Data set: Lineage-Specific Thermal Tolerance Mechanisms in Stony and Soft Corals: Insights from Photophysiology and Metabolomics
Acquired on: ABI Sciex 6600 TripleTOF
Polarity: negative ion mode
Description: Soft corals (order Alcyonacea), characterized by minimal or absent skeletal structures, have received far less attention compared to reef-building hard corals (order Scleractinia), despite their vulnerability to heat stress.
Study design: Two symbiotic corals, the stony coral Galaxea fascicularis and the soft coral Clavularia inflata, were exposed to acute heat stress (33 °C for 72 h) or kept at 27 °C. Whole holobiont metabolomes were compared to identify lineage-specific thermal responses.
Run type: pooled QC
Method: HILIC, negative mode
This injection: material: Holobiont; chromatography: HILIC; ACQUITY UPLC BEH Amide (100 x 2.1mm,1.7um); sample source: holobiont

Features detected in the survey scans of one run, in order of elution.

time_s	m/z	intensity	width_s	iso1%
42	754.569	1.4e4	5	-
42	938.633	1.2e4	4	-
42	879.612	1.2e4	4	-
42	811.563	7.7e3	5	-
43	551.195	4.1e4	4	28
43	114.019	3.7e4	11	-
43	483.133	3.3e4	5	-
43	228.033	2.8e4	3	-
43	296.077	2.7e4	3	-
43	137.024	1.9e4	5	-
43	812.570	1.6e4	5	-
43	220.876	1.2e4	3	-
43	183.039	1.1e4	5	-
43	712.529	9.4e3	5	-
43	463.353	8.6e3	5	-
43	572.267	8.2e3	10	-
43	435.322	5.9e3	4	-
43	109.941	5.9e3	7	-
43	349.086	5.6e3	7	-
43	169.013	2.3e4	7	-
43	460.279	2.1e4	4	-
43	848.539	2.0e4	3	-
43	547.258	1.9e4	9	31
43	467.385	1.4e4	5	-
43	140.035	8.8e3	9	-
43	437.338	5.5e3	3	-
43	1035.653	5.4e3	4	-
43	233.153	5.1e3	5	-
44	206.018	3.6e4	7	-
44	142.026	3.6e4	3	-
44	440.128	3.0e4	3	-
44	139.040	2.9e4	3	-
44	248.018	2.6e4	7	-
44	141.018	2.6e4	3	-
44	456.122	2.6e4	3	-
44	297.135	2.1e4	5	-
44	135.944	2.0e4	9	-
44	820.508	1.9e4	3	-
44	445.141	1.5e4	3	-
44	433.169	1.3e4	3	-
44	168.030	1.2e4	6	-
44	624.198	9.6e3	3	-
44	439.353	9.6e3	5	-
44	556.172	8.6e3	9	-
44	653.458	8.3e3	3	56
44	461.128	8.0e3	7	-
44	157.122	7.9e3	9	-
44	298.091	3.8e3	3	-
45	836.538	3.8e4	3	54
45	403.159	2.9e4	3	-
45	644.453	2.8e4	3	-
45	236.022	2.7e4	4	-
45	140.070	2.4e4	3	-
45	185.044	2.3e4	3	-
45	432.248	2.2e4	3	-
45	286.988	2.2e4	5	-
45	125.023	2.1e4	9	-
45	834.525	2.1e4	3	-
45	177.066	2.0e4	3	-
45	196.024	1.9e4	5	-
45	193.060	1.8e4	3	-
45	114.935	9.7e3	9	-
45	295.041	8.8e3	3	-
45	334.101	8.7e3	3	-
45	92.013	8.6e3	3	-
45	383.293	7.7e3	3	-
45	383.107	7.2e3	7	-
45	410.117	6.1e3	4	-
45	124.040	3.6e4	5	-
45	401.117	3.4e4	3	-
45	245.055	3.2e4	5	-
45	524.184	3.0e4	3	-
45	188.081	2.2e4	5	-
45	264.095	2.0e4	3	-
45	524.273	1.9e4	6	50
45	233.040	1.6e4	9	-
45	407.292	1.5e4	4	-
45	147.019	1.4e4	3	-
45	263.065	1.4e4	4	-
45	241.001	1.4e4	5	-
45	193.097	1.3e4	2	-
45	220.106	1.3e4	2	-
45	141.054	1.2e4	3	-
45	592.219	1.0e4	3	-
45	357.277	1.0e4	4	-
45	280.995	9.0e3	6	-
45	112.017	8.8e3	3	-
45	428.126	6.5e3	4	-
45	277.087	6.0e3	10	-
45	183.045	6.0e3	3	-
45	148.039	3.6e3	3	-
46	520.323	3.9e4	4	30
46	417.108	2.7e4	4	-
46	502.311	2.7e4	3	-
46	201.066	2.3e4	8	-
46	630.436	1.8e4	3	-
46	453.147	1.6e4	3	-
46	291.160	1.4e4	3	-
46	178.050	1.2e4	11	-
46	337.098	9.4e3	4	-
46	337.308	9.4e3	3	-
46	121.028	5.7e3	3	-
47	87.008	2.9e4	9	-
47	604.419	2.9e4	3	22
47	113.024	2.8e4	10	-
47	255.062	2.7e4	4	-
47	308.120	1.8e4	3	-
47	444.121	1.6e4	5	-
47	330.214	1.5e4	3	-
47	208.021	1.1e4	12	-
47	174.056	9.8e3	4	-
47	175.023	8.1e3	12	-
47	447.119	7.5e3	6	-
47	168.065	6.8e3	5	-
47	290.034	5.5e3	4	-
47	311.293	3.8e4	3	-
47	302.271	3.4e4	3	-
47	312.001	3.1e4	4	-
47	129.019	1.7e4	8	-
47	154.050	1.6e4	5	-
47	181.049	8.8e3	5	-
47	332.084	8.5e3	4	-
47	256.995	8.1e3	5	-
47	815.527	5.7e3	4	-
47	261.052	5.1e3	4	-
47	262.071	4.8e3	5	-
47	200.054	3.9e3	3	-
48	789.547	4.1e4	3	-
48	201.039	3.5e4	3	-
48	195.039	2.9e4	7	-
48	289.080	2.6e4	8	-
48	293.247	2.4e4	3	-
48	787.531	2.1e4	2	-
48	304.057	2.0e4	5	-
48	290.085	1.4e4	8	-
48	490.277	1.2e4	3	-
48	276.126	1.2e4	5	-
48	112.004	1.1e4	6	-
48	216.054	1.0e4	7	-
48	205.194	9.4e3	3	-
48	449.085	9.0e3	3	-
48	306.059	8.2e3	4	-
48	791.546	8.1e3	5	-
48	173.044	8.1e3	3	-
48	355.071	7.1e3	5	-
48	248.186	3.9e3	61	-
48	378.127	3.9e3	3	-
49	267.097	3.2e4	4	-
49	343.156	3.1e4	11	-
49	267.231	2.8e4	3	-
49	363.048	2.7e4	9	-
49	350.005	2.3e4	2	-
49	581.205	2.3e4	3	-
49	348.006	1.9e4	3	-
49	142.050	1.8e4	4	-
49	640.328	1.8e4	3	-
49	293.113	1.7e4	4	-
49	310.101	1.7e4	4	-
49	447.038	1.6e4	4	-
49	248.138	1.5e4	3	-
49	505.081	1.4e4	3	-
49	463.047	1.2e4	3	-
49	300.264	1.1e4	3	-
49	195.075	9.9e3	4	-
49	440.242	8.1e3	4	-
49	221.057	7.5e3	11	-
49	536.183	7.5e3	11	-
49	467.175	6.4e3	6	-
49	296.076	3.9e4	5	-
49	249.973	3.5e4	97	-
49	254.426	1.8e4	3	-
49	444.037	1.6e4	6	-
49	507.079	1.4e4	3	-
49	330.106	1.3e4	5	-
49	449.035	9.6e3	5	-
49	567.208	8.3e3	6	-
49	378.150	6.8e3	8	-
49	261.086	5.5e3	6	-
49	282.061	3.0e3	4	-
50	406.259	3.6e4	5	-
50	475.032	2.2e4	6	-
50	161.071	1.8e4	6	-
50	462.294	9.2e3	3	-
50	464.165	7.7e3	3	-
50	228.079	4.9e3	5	-
50	207.113	2.3e4	7	-
50	793.483	2.2e4	3	-
50	442.254	7.5e3	4	-
50	416.245	6.6e3	4	-
50	373.100	6.5e3	7	-
50	864.531	6.5e3	6	-
50	515.127	6.4e3	7	-
50	265.105	5.8e3	10	-
50	339.140	3.2e3	4	-
51	855.515	4.2e4	3	-
51	807.455	4.2e4	3	-
51	343.225	3.9e4	4	-
51	574.208	3.7e4	3	34
51	809.465	2.9e4	3	-
51	655.440	2.8e4	4	35
51	338.053	2.3e4	11	-
51	511.286	2.1e4	3	-
51	590.202	2.1e4	10	-
51	373.057	1.6e4	3	-
51	260.050	1.4e4	3	-
51	312.081	1.3e4	3	-
51	343.046	1.1e4	3	-
51	185.011	7.1e3	12	-
51	332.037	6.7e3	4	-
51	232.045	6.2e3	6	-
51	502.163	5.7e3	4	-
51	214.033	5.3e3	3	-
51	328.100	5.0e3	4	-
51	184.023	4.5e3	6	-
52	273.184	3.7e4	3	-
52	627.408	2.3e4	4	32
52	338.003	1.5e4	4	-
52	446.035	1.4e4	5	-
52	443.173	1.4e4	3	-
52	336.005	1.3e4	4	-
52	445.174	1.3e4	3	-
52	197.058	1.3e4	10	-
52	390.151	1.3e4	8	-
52	547.223	1.1e4	10	-
52	1038.474	7.7e3	3	-
52	261.123	6.7e3	3	-
52	802.421	6.5e3	3	-
52	206.989	6.4e3	11	-
52	344.155	5.1e3	6	-
52	792.458	4.9e3	6	-
52	617.225	4.8e3	6	-
52	267.134	3.4e3	5	-
52	477.038	3.6e4	7	-
52	458.072	3.2e4	6	20
52	456.073	2.8e4	6	25
52	905.592	2.2e4	3	51
52	344.087	1.3e4	9	-
52	366.194	1.0e4	6	-
52	243.764	9.6e3	8	-
52	463.029	8.3e3	8	-
52	903.580	7.5e3	3	-
52	892.561	5.9e3	4	-
52	293.210	5.9e3	6	-
52	870.497	5.3e3	10	-
52	862.493	5.2e3	3	-
52	332.158	5.0e3	4	-
52	887.486	4.8e3	4	-
53	495.211	3.6e4	4	21
53	493.212	2.4e4	4	30
53	281.996	1.6e4	9	-
53	778.537	1.2e4	3	-
53	433.005	8.6e3	8	-
53	403.256	4.8e3	3	-
53	78.675	4.7e3	11	-
53	265.965	3.7e3	5	-
54	589.195	4.4e4	10	-
54	397.292	3.0e4	4	21
54	875.530	2.4e4	4	-
54	872.506	1.8e4	11	49
54	381.261	1.2e4	4	-
54	293.175	1.0e4	5	-
54	465.031	9.8e3	11	-
54	411.976	8.3e3	3	-
54	431.005	7.0e3	8	-
54	567.200	5.6e3	12	-
54	124.003	5.0e3	6	-
54	321.239	4.9e3	3	-
54	703.191	4.9e3	6	-
54	80.666	4.9e3	11	-
54	830.455	4.8e3	4	-
54	595.220	4.5e3	8	-
54	182.824	4.4e3	8	-
54	245.761	4.1e3	4	-
54	81.364	4.0e3	10	-
54	241.766	3.8e3	4	-
54	79.361	3.5e3	11	-
54	248.093	2.5e3	4	-
54	876.527	3.7e4	11	-
54	339.118	2.1e4	6	-
54	283.994	1.4e4	10	-
54	888.492	8.3e3	7	-
54	375.224	7.2e3	4	-
54	350.096	6.5e3	8	-
54	174.065	6.0e3	8	-
54	384.035	5.0e3	11	-
54	171.138	4.7e3	6	-
54	238.752	4.4e3	8	-
54	571.234	4.0e3	5	-
55	239.968	2.1e4	6	-
55	365.096	2.0e4	8	-
55	415.143	1.6e4	2	-
55	368.131	1.6e4	3	-
55	180.840	1.5e4	14	-
55	273.220	1.0e4	3	-
55	417.142	1.0e4	4	-
55	1038.486	7.7e3	3	-
55	351.081	6.4e3	7	-
55	364.049	5.4e3	10	-
55	395.105	5.0e3	8	-
55	471.155	4.4e3	3	-
55	369.130	3.4e3	4	-
56	237.970	2.1e4	6	-
56	418.181	1.2e4	7	-
56	381.092	7.9e3	20	-
56	884.474	7.7e3	11	-
56	780.579	6.2e3	16	-
56	493.156	6.1e3	4	-
56	240.750	5.2e3	7	-
56	478.054	4.7e3	6	-
56	271.045	4.4e3	4	-
56	378.229	4.2e3	4	-
56	474.030	2.8e3	6	-
56	651.214	2.5e3	4	-
56	850.504	2.0e4	11	-
56	878.526	1.1e4	7	-
56	411.233	1.0e4	4	-
56	937.509	8.7e3	5	-
56	271.205	7.4e3	3	-
56	291.095	5.4e3	5	-
56	262.060	4.2e3	6	-
56	320.149	3.3e3	5	-
57	844.478	4.3e4	11	54
57	752.550	2.6e4	15	-
57	213.050	1.6e4	4	-
57	178.843	1.4e4	13	-
57	273.085	1.4e4	5	-
57	447.114	1.3e4	6	-
57	885.476	1.0e4	8	-
57	474.130	8.9e3	6	-
57	888.504	8.4e3	7	-
57	267.195	8.2e3	4	-
57	276.046	6.0e3	3	-
57	449.116	5.3e3	4	-
57	649.228	4.9e3	6	-
57	274.091	4.6e3	6	-
57	820.468	3.8e3	7	-
57	597.121	3.5e3	6	-
57	297.240	3.3e3	3	-
57	216.014	3.1e3	5	-
57	251.967	2.7e3	7	-
57	874.519	4.2e4	11	47
57	529.162	4.2e4	4	28
57	411.137	4.0e4	8	21
57	337.234	3.9e4	18	18
57	477.047	2.9e4	6	19
57	419.253	2.0e4	4	-
57	297.168	2.0e4	3	-
57	264.980	1.7e4	4	-
57	266.980	1.6e4	4	-
57	295.225	1.1e4	6	-
57	157.123	9.4e3	5	-
57	285.074	5.7e3	7	-
57	158.044	5.6e3	4	-
57	299.256	5.3e3	4	-
57	231.074	5.0e3	12	-
57	701.193	5.0e3	14	-
57	441.078	4.3e3	3	-
57	269.127	3.4e3	9	-
58	361.234	4.0e4	6	21
58	886.479	1.5e4	11	50
58	331.075	9.5e3	5	-
58	860.468	8.0e3	10	68
58	230.998	6.3e3	12	-
58	862.479	6.2e3	8	-
58	348.185	5.3e3	10	-
58	431.129	4.3e3	8	-
58	824.501	4.0e3	5	-
58	853.603	3.7e3	8	-
58	410.220	3.7e3	6	-
58	219.073	3.3e3	6	-
58	429.120	3.0e3	4	-
58	802.536	2.5e3	5	-
59	849.497	4.3e4	11	-
59	685.195	3.3e4	4	32
59	291.194	2.8e4	4	-
59	368.014	1.9e4	15	-
59	599.066	1.3e4	4	-
59	597.067	1.2e4	4	-
59	834.444	9.5e3	8	45
59	832.450	6.9e3	4	-
59	395.239	5.9e3	4	-
59	838.478	5.9e3	10	-
59	851.512	5.8e3	8	63
59	836.465	5.7e3	11	-
59	267.139	5.5e3	23	-
59	890.507	5.3e3	8	-
59	822.481	4.1e3	9	-
59	259.010	3.4e3	6	-
59	391.221	2.4e4	8	20
59	365.013	2.3e4	4	-
59	366.016	2.2e4	13	-
59	834.453	8.5e3	11	-
59	880.507	6.9e3	11	-
59	148.006	5.2e3	12	-
59	595.124	3.9e3	7	-
59	247.131	2.9e3	4	-
60	757.505	4.4e4	11	46
60	593.210	3.6e4	15	23
60	363.017	3.1e4	4	-
60	1037.472	1.8e4	13	54
